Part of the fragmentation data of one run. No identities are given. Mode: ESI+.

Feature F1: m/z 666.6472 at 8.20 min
651.649 0.17 / 651.616 0.07 / 651.583 0.05 / 651.569 0.04 / 651.533 0.23 / 651.500 0.06 / 649.588 0.12 / 649.558 0.25 / 648.629 0.08 / 648.607 0.10 / 631.582 0.07 / 631.547 0.35 / 629.537 0.04 / 616.628 0.04 / 449.337 1.00 / 449.248 0.07 / 365.289 0.14 / 364.311 0.03 / 364.294 0.03 / 364.283 0.07 / 363.300 0.05 / 343.332 0.03 / 343.311 0.09 / 342.305 0.21 / 341.311 0.04 / 291.256 0.09 / 290.259 0.05 / 289.255 0.06 / 264.266 0.03 / 163.145 0.04 / 149.023 1.00 / 59.064 0.19

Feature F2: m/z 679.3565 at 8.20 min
679.358 0.15 / 666.688 0.08 / 666.650 0.68 / 666.620 0.43 / 666.592 0.42 / 666.565 0.14 / 666.517 0.10 / 666.474 0.14 / 651.643 0.35 / 651.535 0.29 / 651.505 0.05 / 649.593 0.08 / 649.563 0.35 / 648.619 0.17 / 631.550 0.45 / 630.624 0.04 / 607.563 0.04 / 581.536 0.10 / 567.326 0.04 / 551.514 0.20 / 449.336 1.00 / 365.298 0.19 / 364.298 0.18 / 364.274 0.07 / 363.300 0.11 / 343.318 0.16 / 343.296 0.06 / 342.311 0.34 / 341.308 0.18 / 291.264 0.13 / 290.257 0.07 / 289.253 0.06 / 282.282 0.07 / 264.276 0.07 / 149.024 0.39 / 59.063 0.09

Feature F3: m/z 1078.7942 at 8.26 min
1078.792 0.19 / 1069.739 0.04 / 1068.737 1.00 / 1020.739 0.57 / 1009.665 0.36 / 885.673 0.28 / 184.073 0.03

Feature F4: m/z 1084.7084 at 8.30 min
1084.712 1.00 / 1081.253 0.01 / 1043.728 0.19 / 1025.640 0.11 / 984.656 0.02 / 972.737 0.13 / 901.647 0.01 / 860.657 0.01

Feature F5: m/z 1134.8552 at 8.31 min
1084.714 1.00 / 1047.760 0.99 / 1046.748 0.12 / 1043.724 0.04 / 1025.635 0.15 / 184.073 0.05

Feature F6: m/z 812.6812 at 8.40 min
794.687 0.27 / 777.651 0.03 / 753.536 0.04 / 752.600 0.03 / 671.631 0.05 / 655.634 0.38 / 655.570 0.69 / 637.630 0.06 / 637.557 0.06 / 632.633 0.12 / 627.534 1.00 / 614.624 0.03 / 607.566 0.04 / 534.524 0.30 / 511.399 0.06 / 341.306 0.09 / 311.236 0.06 / 264.268 0.07 / 184.074 0.08

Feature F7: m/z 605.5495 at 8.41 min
587.595 0.08 / 586.593 0.14 / 579.531 0.54 / 579.293 0.05 / 574.596 0.04 / 301.140 0.35 / 292.301 0.05 / 282.280 0.16 / 279.116 0.03 / 265.272 0.15 / 264.269 1.00 / 252.268 0.09

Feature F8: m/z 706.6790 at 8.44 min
706.682 1.00 / 645.583 0.98 / 644.594 0.10 / 59.063 0.14

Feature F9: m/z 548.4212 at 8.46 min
548.423 0.71 / 534.524 1.00 / 516.514 0.28 / 294.279 0.05 / 282.280 0.03 / 264.267 0.24

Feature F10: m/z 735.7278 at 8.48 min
735.734 0.11 / 670.611 1.00 / 630.619 0.04 / 184.073 0.07

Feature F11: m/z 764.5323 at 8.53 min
671.614 1.00 / 671.547 0.05 / 623.504 0.07 / 579.531 0.17

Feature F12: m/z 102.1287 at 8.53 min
102.129 1.00 / 74.098 0.03 / 60.084 0.20 / 60.047 0.39 / 58.068 0.05 / 57.074 0.02

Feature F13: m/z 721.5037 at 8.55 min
721.507 0.76 / 680.690 0.07 / 680.663 0.04 / 680.604 0.06 / 680.566 0.09 / 680.469 0.12 / 680.364 0.04 / 663.454 1.00 / 607.396 0.27 / 580.543 0.05 / 551.335 0.23 / 495.263 0.19 / 439.212 0.04 / 149.024 0.59 / 59.063 0.14

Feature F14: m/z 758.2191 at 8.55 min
758.220 1.00 / 755.798 0.01 / 721.504 0.25 / 680.666 0.01 / 680.612 0.01 / 680.580 0.01 / 680.478 0.02 / 680.382 0.01 / 663.450 0.20 / 607.389 0.04 / 580.547 0.02 / 551.328 0.03 / 503.107 0.12 / 495.263 0.02 / 429.087 0.08 / 415.033 0.04 / 359.031 0.05 / 355.068 0.04 / 341.020 0.01 / 299.062 0.14 / 295.102 0.01 / 281.051 0.03 / 239.096 0.03 / 225.044 0.02 / 221.082 0.01 / 184.071 0.01 / 167.056 0.01 / 149.045 0.01 / 149.024 0.02

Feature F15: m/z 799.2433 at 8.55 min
799.244 0.21 / 758.571 0.06 / 758.222 1.00 / 721.492 0.17 / 663.450 0.11 / 607.387 0.03 / 503.106 0.12 / 429.090 0.08 / 415.034 0.05 / 359.029 0.08 / 355.071 0.05 / 299.061 0.17 / 239.095 0.04 / 59.063 0.04

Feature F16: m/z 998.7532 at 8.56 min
998.750 1.00 / 939.669 0.03 / 815.678 0.02 / 799.701 0.02 / 799.622 0.01 / 799.552 0.03 / 799.246 0.10 / 758.580 0.01 / 758.550 0.01 / 758.219 0.25 / 721.497 0.04 / 663.446 0.02 / 503.107 0.02 / 429.094 0.01 / 359.028 0.01 / 299.064 0.02 / 184.073 0.04

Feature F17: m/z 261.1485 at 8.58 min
177.032 0.79 / 158.011 1.00 / 141.007 0.47 / 134.991 0.23 / 116.985 0.22 / 98.977 0.95

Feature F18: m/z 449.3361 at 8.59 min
449.340 0.12 / 391.281 0.24 / 279.159 0.06 / 167.033 0.08 / 149.024 1.00 / 59.064 0.30

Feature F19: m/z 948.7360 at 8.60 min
948.739 1.00 / 694.681 0.03 / 694.535 0.13 / 579.536 0.74 / 579.289 0.03 / 478.389 0.03 / 449.339 0.02 / 301.142 0.18 / 184.073 0.12

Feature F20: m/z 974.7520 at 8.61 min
974.755 1.00 / 971.647 0.02 / 948.744 0.10 / 694.531 0.01 / 579.534 0.03 / 184.073 0.11

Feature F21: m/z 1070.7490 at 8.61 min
1070.751 1.00 / 1067.336 0.02 / 1011.681 0.18 / 974.761 0.28 / 887.686 0.10 / 184.073 0.02

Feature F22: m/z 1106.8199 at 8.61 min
1106.829 0.46 / 1070.758 0.54 / 1048.774 1.00 / 1011.687 0.13 / 887.693 0.09 / 184.074 0.04

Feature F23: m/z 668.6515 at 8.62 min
668.649 1.00 / 650.646 0.29 / 632.647 0.04 / 300.291 0.04 / 282.279 0.05 / 281.165 0.06 / 264.264 0.04 / 207.091 0.10 / 151.028 0.91 / 150.026 0.67 / 149.024 0.46

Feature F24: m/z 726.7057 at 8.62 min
726.699 0.07 / 668.653 1.00 / 650.645 0.42 / 632.633 0.05 / 300.289 0.06 / 282.277 0.07 / 281.167 0.05 / 264.271 0.05 / 207.090 0.04 / 151.028 0.20 / 150.027 0.20 / 149.023 0.11 / 59.062 0.04

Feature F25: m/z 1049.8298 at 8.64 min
1046.422 0.36 / 1045.746 0.05 / 996.740 0.21 / 185.076 0.24 / 184.073 1.00

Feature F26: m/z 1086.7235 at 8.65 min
1086.727 1.00 / 1076.789 0.05 / 1075.788 0.09 / 1074.775 0.05 / 1054.775 0.41 / 1049.776 0.79 / 1027.651 0.10

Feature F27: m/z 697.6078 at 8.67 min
697.611 0.27 / 636.621 0.28 / 636.568 0.04 / 636.473 0.03 / 636.445 0.04 / 636.416 0.04 / 619.611 0.03 / 618.617 1.00 / 600.610 0.06 / 582.546 0.09 / 282.281 0.09 / 264.269 0.48 / 252.268 0.05 / 250.254 0.06 / 59.063 0.15

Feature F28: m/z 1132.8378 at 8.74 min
1132.845 0.37 / 1112.745 0.29 / 1074.789 1.00

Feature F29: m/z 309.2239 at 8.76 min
309.228 0.46 / 292.248 0.03 / 291.268 0.05 / 267.101 0.04 / 261.240 0.04 / 261.181 0.11 / 261.156 0.14 / 261.126 1.00 / 260.981 0.08 / 249.077 0.04 / 219.066 0.10 / 219.038 0.09 / 218.036 0.04 / 203.115 0.09 / 201.089 0.03 / 196.027 0.10 / 195.058 0.03 / 195.019 0.11 / 193.128 0.04 / 183.116 0.04 / 178.050 0.15 / 177.054 0.05 / 177.035 0.06 / 177.008 0.11 / 175.138 0.05 / 172.109 0.05 / 163.118 0.03 / 138.101 0.06 / 135.088 0.04 / 127.087 0.10 / 127.080 0.04 / 59.064 0.10 / 59.052 0.13

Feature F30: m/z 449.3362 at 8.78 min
449.337 0.61 / 366.264 0.15 / 59.063 1.00

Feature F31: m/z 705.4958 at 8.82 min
705.499 0.50 / 663.529 0.48 / 663.453 0.25 / 647.554 1.00 / 612.593 0.06 / 607.390 0.11 / 579.358 0.04 / 551.327 0.10 / 495.266 0.11 / 439.204 0.03

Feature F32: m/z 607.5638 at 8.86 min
607.565 1.00 / 492.413 0.30 / 492.311 0.02 / 492.252 0.02 / 480.401 0.07 / 480.351 0.07 / 480.306 0.04 / 480.272 0.05 / 479.397 0.35 / 478.392 0.65 / 478.341 0.03 / 478.237 0.02 / 475.303 0.04 / 475.220 0.02 / 419.222 0.06 / 391.285 0.22 / 383.340 0.03 / 363.188 0.02 / 301.137 0.03 / 279.157 0.05 / 267.265 0.02 / 167.996 0.03 / 149.027 0.05 / 71.087 0.02 / 59.067 0.06

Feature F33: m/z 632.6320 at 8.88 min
632.626 1.00 / 614.642 0.02 / 614.608 0.06 / 602.622 0.02 / 442.335 0.16 / 425.311 0.16 / 384.336 0.09 / 367.269 0.06 / 302.139 0.02 / 282.281 0.07 / 264.268 0.51 / 252.268 0.04 / 175.133 0.04

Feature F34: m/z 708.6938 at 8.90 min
708.693 0.46 / 699.597 0.23 / 699.492 0.58 / 672.620 1.00 / 632.631 0.17 / 601.516 0.14 / 579.531 0.13 / 59.063 0.09

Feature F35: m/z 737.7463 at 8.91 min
720.582 0.06 / 720.551 0.04 / 720.510 0.12 / 708.692 0.89 / 708.612 0.09 / 708.568 0.04 / 708.510 0.05 / 708.419 0.06 / 702.568 0.03 / 699.667 0.04 / 699.604 0.19 / 699.489 0.57 / 672.621 1.00 / 650.470 0.03 / 632.629 0.23 / 601.512 0.14 / 579.528 0.17 / 88.114 0.06

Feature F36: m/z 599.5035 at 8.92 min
599.502 1.00 / 393.295 0.48 / 393.252 0.04 / 393.212 0.04 / 393.197 0.05 / 281.164 0.08 / 280.165 0.05 / 169.040 0.06 / 168.039 0.09 / 167.033 0.08 / 151.028 0.36 / 150.027 0.57 / 149.023 0.63 / 133.106 0.02 / 59.062 0.03

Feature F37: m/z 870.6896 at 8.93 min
870.694 0.32 / 853.673 0.04 / 721.573 0.58 / 721.488 1.00 / 599.505 0.26 / 580.540 0.06 / 525.425 0.07 / 397.273 0.06 / 393.293 0.04

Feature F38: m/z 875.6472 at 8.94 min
875.641 1.00 / 870.782 0.04 / 870.698 0.61 / 870.591 0.03 / 870.538 0.02 / 870.478 0.03 / 870.412 0.04 / 853.657 0.08 / 835.658 0.03 / 788.609 0.15 / 721.707 0.03 / 721.570 0.59 / 721.490 0.68 / 599.573 0.02 / 599.502 0.19 / 580.537 0.05 / 525.430 0.17 / 397.277 0.05 / 393.287 0.03 / 385.278 0.05 / 184.074 0.04 / 59.063 0.06

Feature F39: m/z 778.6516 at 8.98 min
778.654 0.12 / 762.602 1.00 / 761.626 0.03 / 760.580 0.68 / 743.616 0.09 / 647.457 0.71 / 184.074 0.29

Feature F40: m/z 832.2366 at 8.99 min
832.238 1.00 / 778.765 0.02 / 778.657 0.09 / 778.579 0.04 / 762.599 0.47 / 761.623 0.02 / 760.584 0.31 / 743.620 0.08 / 647.459 0.30 / 637.561 0.02 / 503.105 0.03 / 491.344 0.03 / 429.083 0.03 / 415.040 0.02 / 359.034 0.02 / 355.071 0.20 / 299.065 0.06 / 239.094 0.03 / 221.086 0.02 / 184.074 0.06

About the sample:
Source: Mus musculus
Time: 1 year old
Sex: male
Genotype: ABCA1/ABCG1 double knockout, RPE specific (Tyrosinase Cre)
Method: QTOF positive mode
Material: retinal tissue
Study: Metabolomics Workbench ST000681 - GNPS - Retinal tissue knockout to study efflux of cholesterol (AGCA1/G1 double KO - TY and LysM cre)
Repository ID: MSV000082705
